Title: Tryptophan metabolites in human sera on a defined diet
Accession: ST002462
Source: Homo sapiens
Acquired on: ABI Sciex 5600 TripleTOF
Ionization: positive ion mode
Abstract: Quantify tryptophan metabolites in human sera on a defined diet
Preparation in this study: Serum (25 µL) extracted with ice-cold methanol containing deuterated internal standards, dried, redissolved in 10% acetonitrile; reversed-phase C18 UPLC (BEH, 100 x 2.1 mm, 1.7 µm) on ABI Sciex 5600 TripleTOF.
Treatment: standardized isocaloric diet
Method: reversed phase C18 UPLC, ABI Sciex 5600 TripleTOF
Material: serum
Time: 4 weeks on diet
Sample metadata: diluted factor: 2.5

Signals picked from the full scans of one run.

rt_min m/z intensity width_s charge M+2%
8.51 133.941 1.4e2 9 - -
8.51 265.137 1.4e2 14 - -
8.51 225.984 1.3e2 69 - -
8.51 385.232 1.3e2 21 - -
8.51 130.097 1.2e2 9 - -
8.51 351.348 1.2e2 14 - -
8.51 147.059 1.2e2 16 - -
8.51 223.157 1.2e2 23 - -
8.51 138.001 1.2e2 14 - -
8.51 113.045 1.2e2 34 - -
8.51 165.107 1.1e2 18 - -
8.51 201.032 1.1e2 16 - -
8.51 171.166 1.1e2 21 - -
8.51 212.905 1.1e2 32 - -
8.51 101.068 9.9e1 16 - -
8.51 393.349 9.9e1 16 - -
8.51 133.040 9.7e1 32 - -
8.51 355.155 9.1e1 53 - -
8.51 100.084 8.9e1 21 - -
8.51 86.104 8.7e1 11 - -
8.55 391.334 3.8e2 18 - -
8.55 235.196 1.5e2 21 - -
8.55 235.122 8.9e1 37 - -
8.55 132.975 7.1e1 46 - -
8.55 132.016 5.9e1 25 - -
8.55 99.052 5.9e1 23 - -
8.59 287.220 6.1e2 16 - -
8.59 271.233 4.9e2 12 - -
8.59 70.997 1.8e2 18 - -
8.63 268.026 1.1e3 9 - -
8.63 208.005 9.9e2 7 - -
8.63 259.974 7.8e2 9 - -
8.63 239.262 7.3e1 16 - -
8.66 97.109 9.0e2 16 - -
8.66 248.186 8.2e2 16 - -
8.66 153.106 4.7e2 9 - -
8.66 215.083 4.5e2 12 - -
8.66 193.143 3.6e2 9 - -
8.66 107.094 2.7e2 9 - -
8.66 143.119 2.3e2 9 - -
8.66 143.069 2.0e2 18 - -
8.66 255.148 1.4e2 14 - -
8.70 223.121 4.4e2 18 - -
8.70 327.218 4.0e2 14 - -
8.70 177.146 3.4e2 14 - -
8.70 375.283 3.4e2 14 - -
8.70 181.106 2.7e2 37 - -
8.70 303.209 2.6e2 12 - -
8.70 209.140 2.2e2 30 - -
8.70 135.130 1.6e2 7 - -
8.70 149.147 1.1e2 16 - -
8.70 186.169 9.9e1 55 - -
8.74 210.172 1.1e3 9 - -
8.74 127.123 3.4e2 9 - -
8.78 185.137 7.8e2 11 - -
8.78 139.125 4.2e2 9 - -
8.78 313.195 3.3e2 14 - -
8.82 211.156 9.8e2 14 - -
8.82 295.187 8.8e2 11 - -
8.82 298.106 7.7e2 14 - -
8.82 253.170 7.0e2 14 - -
8.82 273.201 6.0e2 18 - -
8.82 213.173 3.1e2 14 - -
8.82 244.068 3.1e2 7 - -
8.82 135.093 2.6e2 11 - -
8.82 225.173 1.6e2 18 - -
8.82 221.177 1.1e2 11 - -
8.82 268.136 1.0e2 18 - -
8.82 255.264 7.5e1 11 - -
8.82 203.126 7.0e1 16 - -
8.86 183.094 1.2e2 14 - -
8.86 262.885 1.1e2 18 - -
8.86 216.153 8.0e1 16 - -
8.89 179.125 3.8e2 9 - -
8.89 151.127 2.2e2 7 - -
8.89 170.135 1.8e2 18 - -
8.89 133.113 1.7e2 34 - -
8.97 338.273 6.7e2 9 - -
8.97 172.151 6.7e2 14 - -
8.97 419.315 3.6e2 18 - -
8.97 225.133 2.4e2 16 - -
8.97 397.328 1.9e2 9 - -
8.97 199.116 1.9e2 12 - -
8.97 297.204 1.7e2 14 - -
8.97 221.141 1.3e2 18 - -
8.97 302.176 1.3e2 23 - -
8.97 261.162 1.1e2 21 - -
8.97 169.102 1.1e2 14 - -
8.97 87.948 1.1e2 25 - -
8.97 258.129 1.0e2 23 - -
8.97 171.170 7.2e1 16 - -
8.97 247.919 7.2e1 12 - -
8.97 196.907 6.5e1 21 - -
8.97 116.937 6.5e1 21 - -
8.97 241.911 6.1e1 18 - -
9.01 197.104 1.7e2 21 - -
9.01 371.361 1.5e2 16 - -
9.01 186.242 1.4e2 28 - -
9.01 199.193 9.9e1 21 - -
9.01 118.947 9.7e1 23 - -
